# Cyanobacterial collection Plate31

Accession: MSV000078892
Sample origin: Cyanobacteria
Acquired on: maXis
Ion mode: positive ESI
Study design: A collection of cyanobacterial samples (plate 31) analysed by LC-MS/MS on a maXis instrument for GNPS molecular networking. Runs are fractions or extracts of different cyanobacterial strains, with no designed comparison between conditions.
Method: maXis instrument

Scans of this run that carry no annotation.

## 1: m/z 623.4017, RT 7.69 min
Ion m/z	int
66.027	81
277.142	68
309.197	73
311.210	73
311.254	209
314.223	999
317.234	77
323.157	70
323.198	136
324.202	90
334.201	81
336.201	109
347.201	402
378.001	68
382.176	70
568.201	70
621.872	75
623.406	105

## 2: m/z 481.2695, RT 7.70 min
Ion m/z	int
139.134	75
161.032	92
161.110	65
165.057	80
221.195	68
317.238	67
322.199	96
322.256	68
337.129	65
345.169	65
347.191	72
362.982	72
385.163	80
416.240	72
418.284	68
420.135	84
479.284	75
481.268	999

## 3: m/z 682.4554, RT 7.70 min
Ion m/z	int
106.077	66
137.132	65
147.122	97
149.132	135
173.132	69
205.083	86
267.191	73
309.218	676
310.226	198
336.210	73
338.191	88
340.224	73
347.213	65
367.219	66
369.240	999
370.241	279
371.240	113
585.495	70

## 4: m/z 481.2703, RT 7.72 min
Ion m/z	int
129.078	37
154.100	38
155.077	38
159.083	41
164.008	43
166.051	39
171.084	39
172.109	37
195.087	37
211.211	42
219.140	40
304.227	38
315.193	44
322.249	43
334.111	75
343.135	42
347.204	85
481.272	999

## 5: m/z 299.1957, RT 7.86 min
Ion m/z	int
46.018	100
110.101	84
128.110	72
129.089	77
142.996	77
143.108	75
150.123	104
167.145	104
173.134	90
203.147	86
217.111	77
220.209	74
237.221	82
256.006	74
256.165	74
264.789	77
293.172	75
299.195	999

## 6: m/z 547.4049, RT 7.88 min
Ion m/z	int
137.956	72
179.073	74
197.074	81
215.145	79
235.127	109
293.180	999
294.181	237
309.157	86
311.191	499
312.191	160
313.194	78
329.195	185
333.140	93
544.231	88
545.346	89
545.380	219
545.399	105
547.408	187

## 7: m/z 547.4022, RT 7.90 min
Ion m/z	int
52.989	106
145.888	84
150.140	86
183.179	96
215.148	89
233.165	105
288.708	79
292.169	81
293.178	882
294.182	227
309.144	100
311.190	999
312.188	148
329.198	427
431.295	81
545.326	160
545.410	137
547.401	405

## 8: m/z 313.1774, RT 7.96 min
Ion m/z	int
107.086	266
125.095	350
149.132	272
161.100	305
162.103	305
209.067	298
229.057	266
232.215	305
237.225	285
243.163	266
250.114	279
254.930	415
256.807	298
293.182	409
307.226	279
311.173	999
311.254	739
313.175	986

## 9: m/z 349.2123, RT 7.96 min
Ion m/z	int
108.016	84
116.989	92
126.963	112
147.112	110
159.118	84
168.980	79
221.112	82
221.221	96
249.887	94
294.332	84
306.735	96
307.279	110
309.144	96
309.232	96
311.154	86
313.284	86
347.191	86
349.212	999

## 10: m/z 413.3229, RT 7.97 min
Ion m/z	int
181.058	40
191.184	39
223.831	44
264.708	46
265.155	42
298.942	41
299.195	62
314.186	88
314.231	59
332.878	52
336.205	43
337.208	94
338.201	45
372.170	38
406.066	58
410.212	46
411.269	40
413.324	999

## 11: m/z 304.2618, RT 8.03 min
Ion m/z	int
66.924	61
91.054	51
95.080	50
135.114	63
149.135	103
162.964	50
175.150	54
177.187	53
197.043	48
201.165	56
215.238	54
231.091	52
257.188	61
267.171	50
284.086	52
291.341	50
302.248	66
304.260	999

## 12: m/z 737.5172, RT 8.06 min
Ion m/z	int
163.079	68
196.974	81
256.101	68
302.064	73
328.155	66
358.077	74
376.942	70
442.326	76
455.299	102
456.320	87
555.371	68
665.461	157
666.453	110
692.065	79
707.499	121
708.513	76
735.490	176
737.517	999
